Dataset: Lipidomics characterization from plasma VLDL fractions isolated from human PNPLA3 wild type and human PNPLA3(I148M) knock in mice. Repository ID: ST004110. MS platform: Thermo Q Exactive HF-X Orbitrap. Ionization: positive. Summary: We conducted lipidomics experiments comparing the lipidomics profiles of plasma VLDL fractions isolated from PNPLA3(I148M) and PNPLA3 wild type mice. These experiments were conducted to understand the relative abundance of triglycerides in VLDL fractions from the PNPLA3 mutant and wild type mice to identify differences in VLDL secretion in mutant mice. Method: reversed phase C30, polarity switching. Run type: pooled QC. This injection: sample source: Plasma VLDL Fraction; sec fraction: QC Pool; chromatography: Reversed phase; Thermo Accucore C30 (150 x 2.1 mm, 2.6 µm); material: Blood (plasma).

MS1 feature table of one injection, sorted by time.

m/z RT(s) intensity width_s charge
997.8533 1278 6.3e5 6 -
751.5169 1278 5.9e5 40 -
225.0566 1278 5.4e5 1 -
786.6801 1278 5.0e5 19 -
661.6618 1278 4.4e5 15 -
256.1750 1278 3.9e5 16 -
393.3321 1278 3.7e5 11 -
212.4441 1278 3.1e5 5 -
551.5023 1278 3.1e5 4 -
713.6544 1278 2.6e5 14 -
212.1876 1279 4.8e5 6 -
212.1939 1279 4.8e5 6 -
891.8124 1279 4.2e5 4 -
268.1017 1279 3.8e5 6 -
280.0962 1279 2.7e5 42 -
869.6991 1279 3.5e5 3 -
681.4845 1279 2.6e5 3 -
725.6881 1279 2.5e5 3 -
668.6171 1279 1.9e5 9 -
931.7700 1280 5.9e5 6 1
582.5637 1280 2.5e5 19 -
366.2482 1280 2.3e5 26 -
205.0744 1280 2.0e5 8 -
222.1710 1280 1.9e5 4 -
998.8594 1280 3.9e5 5 -
852.7827 1280 3.7e5 5 -
938.8152 1280 3.1e5 7 -
590.6060 1280 2.5e5 16 -
213.0865 1280 2.1e5 8 -
739.5728 1280 2.4e5 18 -
705.6915 1280 2.4e5 5 -
639.6297 1281 2.0e5 13 -
962.8176 1281 2.0e5 4 -
237.1331 1281 1.9e5 9 -
210.0983 1281 1.8e5 5 -
554.5322 1281 1.9e5 13 -
202.1435 1281 1.9e5 5 -
223.1173 1282 2.7e5 44 -
272.1544 1282 2.3e5 13 -
759.7520 1282 2.3e5 3 -
766.7184 1282 1.9e5 3 -
912.8002 1282 6.2e5 6 1
233.0785 1282 2.9e5 41 -
365.1355 1282 2.5e5 18 -
509.4740 1282 2.1e5 5 -
643.6500 1282 1.9e5 5 -
722.5883 1283 3.5e5 24 -
289.1616 1283 2.2e5 5 -
921.7296 1283 2.0e5 3 -
227.1862 1283 2.0e5 4 -
301.1616 1283 1.9e5 8 -
226.1294 1283 2.3e5 10 -
431.3838 1283 2.1e5 6 -
261.0654 1283 1.9e5 15 -
894.7602 1283 1.8e5 3 -
770.6904 1284 2.1e5 8 -
886.7854 1284 4.8e5 5 1
328.2534 1284 3.1e5 37 -
385.3458 1284 3.0e5 5 -
1007.8627 1284 2.5e5 20 -
367.3356 1284 2.4e5 5 -
733.7219 1284 2.1e5 12 -
728.6179 1284 1.8e5 3 -
708.5109 1284 1.8e5 3 -
705.6378 1285 4.2e5 21 -
255.0746 1285 2.0e5 14 -
287.1460 1285 1.9e5 9 -
219.1448 1285 1.8e5 16 -
867.7410 1285 4.1e5 6 1
406.3286 1285 3.3e5 17 -
341.2658 1285 2.5e5 17 -
241.0953 1285 2.2e5 17 -
246.1198 1285 2.1e5 4 -
1099.0910 1285 2.1e5 6 -
774.7884 1285 2.0e5 3 -
390.2973 1285 2.0e5 11 -
600.4679 1285 1.9e5 7 -
933.8226 1286 3.0e5 6 1
717.6147 1286 2.8e5 8 -
207.0851 1286 2.4e5 15 -
955.7721 1286 2.5e5 5 1
685.4353 1286 2.0e5 17 -
931.7714 1287 5.2e5 6 -
399.3077 1287 2.5e5 26 -
517.2560 1287 3.5e5 42 1
213.1095 1287 2.8e5 18 -
285.1667 1288 2.5e5 19 -
266.1723 1288 2.3e5 13 -
443.3338 1288 2.1e5 17 -
443.1824 1288 3.1e5 21 -
998.8575 1288 2.6e5 7 -
841.7256 1288 2.1e5 4 -
1021.8543 1288 2.1e5 4 -
588.5907 1288 1.8e5 8 -
337.1040 1289 3.7e5 25 -
680.5776 1289 2.2e5 14 -
310.2347 1289 4.9e5 20 -
799.6492 1289 2.2e5 4 -
1002.8481 1289 2.0e5 4 1
250.1774 1289 6.8e5 21 -
688.6379 1289 3.3e5 19 -
709.6124 1289 3.1e5 19 -
761.6719 1289 2.5e5 8 -
708.5113 1289 1.9e5 4 -
469.3928 1289 1.9e5 6 -
979.8495 1290 3.3e5 10 -
929.7564 1290 2.1e5 4 -
255.1058 1290 7.0e5 21 -
679.5745 1290 3.9e5 22 -
893.7562 1290 3.8e5 7 1
959.8381 1290 3.2e5 5 1
633.6301 1290 2.8e5 14 -
378.3573 1290 2.5e5 20 -
422.3833 1290 2.2e5 15 -
215.1251 1291 3.4e5 36 -
409.3116 1291 2.3e5 19 -
995.8385 1291 1.9e5 3 -
322.1856 1291 1.8e5 11 -
725.6870 1291 1.8e5 4 -
758.2211 1292 2.0e5 7 -
1012.0141 1292 2.0e5 11 -
215.0788 1293 3.3e5 25 -
299.1093 1293 3.0e5 19 -
1021.0986 1293 2.2e5 19 -
350.2660 1293 3.3e5 38 -
785.6851 1293 2.9e5 13 -
938.0083 1293 2.7e5 17 -
509.4742 1293 2.1e5 7 -
374.3023 1294 4.0e5 19 -
392.3130 1294 3.1e5 39 -
313.9957 1294 2.0e5 15 -
266.1471 1294 1.9e5 3 -
355.2812 1294 5.3e5 26 -
413.2657 1294 3.0e5 19 -
774.7885 1294 2.0e5 8 -
674.6997 1295 2.4e5 16 -
283.2241 1295 2.2e5 12 -
1098.0894 1295 2.2e5 9 -
1071.0602 1295 1.8e5 11 -
989.8609 1295 1.8e5 10 -
1042.0250 1295 3.3e5 16 -
565.5367 1295 3.1e5 20 -
966.0397 1295 2.6e5 19 -
649.6301 1295 2.5e5 18 -
785.8216 1295 2.5e5 15 -
766.7178 1295 2.3e5 10 -
717.6141 1295 2.2e5 3 -
932.7759 1296 4.2e5 6 -
732.7238 1296 2.7e5 3 -
708.5105 1296 2.5e5 4 -
551.2400 1296 2.5e5 16 -
293.2694 1296 2.0e5 15 -
202.1434 1296 1.9e5 16 -
997.8577 1296 4.6e5 4 1
970.8601 1296 2.8e5 2 -
733.7223 1296 2.4e5 6 -
266.1961 1296 2.2e5 4 -
702.7305 1296 1.9e5 7 -
439.3819 1297 5.3e5 403 -
923.7445 1297 4.4e5 3 -
225.9500 1297 3.7e5 5 -
858.7905 1297 3.4e5 4 -
415.2108 1297 3.1e5 227 -
315.1772 1297 3.0e5 38 -
748.5243 1297 2.9e5 40 -
540.4471 1297 2.7e5 19 -
968.8832 1297 2.5e5 19 -
430.3638 1297 2.4e5 16 -
537.5053 1297 2.4e5 16 -
1071.9392 1297 2.1e5 7 -
295.1872 1297 2.0e5 4 -
257.1603 1297 2.0e5 19 -
225.6989 1297 5.1e5 4 -
225.7057 1297 3.9e5 11 -
750.7518 1297 3.3e5 18 -
225.9563 1297 2.9e5 10 -
205.0746 1297 2.3e5 8 -
475.3929 1297 2.2e5 8 -
761.7523 1297 2.0e5 6 -
291.2535 1297 1.9e5 8 -
1033.9117 1298 4.2e5 6 1
679.6339 1298 3.8e5 7 -
321.2638 1298 2.3e5 10 -
695.6928 1298 2.2e5 3 -
791.6882 1298 2.0e5 6 -
210.0981 1298 1.8e5 6 -
237.0955 1298 4.3e5 96 -
275.1229 1298 3.7e5 38 -
239.0798 1298 3.1e5 20 -
719.6481 1298 3.0e5 10 -
215.1751 1298 2.6e5 17 -
494.4757 1298 2.3e5 4 -
668.6161 1298 2.1e5 9 -
259.1397 1299 3.5e5 24 -
332.1485 1299 3.2e5 15 -
269.1967 1299 3.2e5 41 -
307.2485 1299 2.5e5 30 -
213.0866 1299 2.2e5 20 -
241.2019 1299 2.0e5 4 -
730.7621 1299 2.0e5 4 -
997.8098 1299 3.8e5 5 -
995.7996 1299 2.8e5 5 -
338.2169 1299 2.6e5 4 -
1012.0154 1299 2.3e5 3 -
266.1467 1299 2.2e5 4 -
225.1956 1299 2.1e5 3 -
918.8451 1299 4.8e5 6 -
207.1600 1299 3.1e5 56 -
384.3464 1299 2.4e5 2 -
272.1544 1299 2.3e5 6 -
950.8483 1300 6.6e5 5 -
943.8422 1300 6.2e5 6 -
498.3996 1300 4.7e5 265 -
759.7505 1300 3.5e5 14 -
283.2125 1300 2.6e5 15 -
212.9427 1300 2.5e5 4 -
210.1599 1300 2.4e5 5 -
301.1615 1300 2.2e5 13 -
771.6708 1300 1.9e5 9 -
999.8688 1300 6.7e5 6 1
212.6915 1300 4.5e5 5 -
202.1377 1300 3.0e5 8 -
301.4900 1300 2.9e5 5 -
248.0450 1300 2.5e5 11 -
280.1755 1300 2.2e5 4 -
933.7865 1301 6.2e5 4 1
344.2274 1301 4.0e5 26 -
212.9482 1301 2.3e5 4 -
261.2421 1301 2.2e5 12 -
527.4346 1301 2.9e5 76 -
871.7154 1301 2.4e5 4 -
1022.1016 1301 2.3e5 17 -
246.1201 1301 2.0e5 14 -
371.1014 1301 1.9e5 3 -
212.6976 1302 3.1e5 6 -
1099.0914 1302 2.8e5 17 -
549.4800 1302 2.4e5 4 -
747.6793 1302 2.8e5 25 -
1068.0763 1302 2.3e5 14 -
248.1238 1302 2.0e5 3 -
354.2844 1302 1.9e5 5 -
309.1299 1303 2.9e5 12 -
689.6923 1303 7.0e5 90 -
551.5028 1303 3.8e5 5 -
359.1669 1303 3.6e5 246 -
283.1865 1303 1.8e5 4 -
883.7961 1304 3.4e5 3 -
785.6543 1304 2.8e5 3 -
1040.0445 1304 2.4e5 3 -
923.7440 1304 1.9e5 4 -
895.8078 1304 6.0e5 5 1
697.5915 1304 4.0e5 5 1
243.2105 1304 3.9e5 4 -
892.8254 1304 2.4e5 4 -
291.2534 1304 2.3e5 5 -
909.7766 1305 3.5e5 7 -
248.1865 1305 2.2e5 6 -
259.2415 1305 2.2e5 3 -
266.1961 1305 2.1e5 12 -
829.7246 1305 5.6e5 5 1
455.3768 1305 3.6e5 11 -
257.2260 1305 3.3e5 3 -
294.2272 1305 2.4e5 17 -
293.2694 1305 2.2e5 19 -
279.1810 1305 2.2e5 24 -
669.6276 1305 2.2e5 6 -
420.3314 1305 2.2e5 7 -
668.6164 1305 2.2e5 4 -
652.6414 1305 2.1e5 8 -
952.9979 1305 2.0e5 13 -
1071.9386 1305 1.8e5 7 -
388.2535 1306 2.7e5 26 -
643.6498 1306 2.2e5 12 -
241.1291 1306 2.5e5 17 -
786.8252 1306 2.1e5 8 -
232.1543 1306 2.0e5 4 -
771.6705 1306 1.9e5 4 -
373.1827 1306 1.9e5 8 -
313.1614 1306 1.8e5 14 -
225.2071 1306 1.8e5 4 -
934.8229 1307 2.3e5 5 -
859.7604 1307 2.1e5 10 -
883.7626 1307 2.1e5 4 -
452.3577 1307 1.8e5 5 -
248.1350 1308 2.3e5 14 -
885.9086 1308 2.1e5 15 -
340.3319 1308 1.9e5 4 -
257.1603 1308 1.8e5 10 -
263.1489 1308 1.9e5 10 -
301.1619 1308 1.8e5 3 -
778.7831 1308 2.2e5 11 -
1009.0599 1308 2.0e5 4 -
219.1449 1308 1.9e5 9 -
214.1296 1309 2.7e5 87 -
272.1544 1309 2.6e5 8 -
722.5881 1309 3.4e5 12 -
938.0091 1309 3.4e5 17 -
940.8320 1309 2.4e5 6 1
662.6637 1309 2.2e5 9 -
986.8883 1309 1.9e5 10 -
299.1094 1310 2.8e5 17 -
202.1435 1310 1.8e5 7 -
739.5732 1310 2.2e5 9 -
900.8012 1310 2.2e5 4 -
295.2123 1310 1.8e5 8 -
406.3288 1311 2.9e5 16 -
266.1723 1311 2.1e5 10 -
717.6133 1311 2.0e5 3 -
765.7198 1311 1.8e5 6 -
665.6031 1311 4.2e5 16 -
785.6883 1311 3.0e5 17 -
1007.8629 1311 2.6e5 9 -
709.6126 1311 2.5e5 8 -
761.7527 1311 1.9e5 11 -
374.3024 1312 3.6e5 11 -
725.6875 1312 2.5e5 13 -
918.8399 1312 2.4e5 10 -
726.6101 1312 2.3e5 3 -
422.3835 1312 1.9e5 11 -
766.7189 1312 1.8e5 6 -
858.7909 1312 1.8e5 3 -
708.5114 1312 1.8e5 9 -
1041.0497 1312 1.8e5 3 -
664.6025 1312 5.9e5 9 -
993.0690 1312 3.6e5 34 -
413.2657 1312 3.0e5 14 -
226.0988 1312 2.5e5 57 -
875.7526 1312 2.5e5 15 -
399.3078 1312 2.3e5 8 -
761.6700 1312 2.1e5 5 -
774.7884 1312 2.1e5 15 -
341.2659 1312 2.0e5 12 -
981.0286 1312 1.9e5 6 -
961.8527 1312 1.9e5 3 -
881.9457 1312 1.9e5 10 -
408.3316 1312 1.8e5 8 -
376.3180 1313 3.7e5 38 -
914.8168 1313 2.9e5 6 -
983.9821 1313 2.4e5 12 -
207.0851 1313 2.4e5 12 -
895.7723 1313 2.1e5 4 -
978.8482 1313 3.9e5 8 1
1049.1300 1313 2.3e5 11 1
384.3701 1313 2.2e5 4 -
750.7516 1314 2.9e5 16 -
409.3115 1314 2.6e5 11 -
942.8469 1314 2.5e5 8 1
443.1826 1314 2.2e5 9 -
915.8205 1314 2.1e5 4 -
283.2242 1315 2.1e5 10 -
309.1300 1315 1.8e5 6 -
285.1668 1315 2.4e5 17 -
980.8597 1315 2.1e5 11 -
378.3573 1315 2.0e5 12 -
241.0953 1315 2.1e5 6 -
313.1163 1315 1.9e5 10 -
982.0336 1315 1.9e5 5 -
213.0866 1316 2.2e5 17 -
341.1112 1316 1.8e5 4 -
648.6486 1317 2.7e5 9 -
633.6297 1317 2.3e5 16 -
232.1541 1317 1.8e5 4 -
280.1755 1317 1.8e5 10 -
717.7238 1317 6.7e5 68 1
336.3103 1317 5.8e5 44 -
952.8323 1317 4.5e5 5 1
239.0798 1317 2.6e5 35 -
733.7235 1317 2.6e5 12 -
255.0746 1317 2.5e5 18 -
256.1537 1317 1.9e5 8 -
239.1271 1318 6.8e5 8 -
711.5466 1318 5.2e5 6 -
533.5400 1318 4.6e5 9 -
217.1948 1318 4.2e5 6 -
229.1989 1318 3.6e5 251 -
261.2573 1318 3.5e5 4 -
363.3100 1318 3.2e5 16 -
477.4776 1318 3.0e5 60 -
643.6496 1318 2.5e5 11 -
360.1800 1318 2.2e5 8 -
981.8616 1318 2.2e5 5 -
758.2209 1318 2.2e5 15 -
577.5123 1318 2.1e5 20 -
1056.0405 1318 1.9e5 6 -
255.2175 1318 1.8e5 7 -
203.1793 1318 6.8e5 5 -
386.3773 1318 5.1e5 5 -
271.2263 1318 5.0e5 14 -
229.1945 1318 4.5e5 4 -
209.1533 1318 4.5e5 10 -
201.1636 1318 3.8e5 5 -
305.2468 1318 3.1e5 5 -
219.0859 1318 3.1e5 9 -
313.2873 1318 3.0e5 3 -
420.3314 1318 2.8e5 13 -
629.6338 1318 2.8e5 5 -
732.7228 1318 2.6e5 12 -
680.6720 1318 2.6e5 4 -
666.6043 1318 2.4e5 13 -
286.2372 1318 2.4e5 9 -
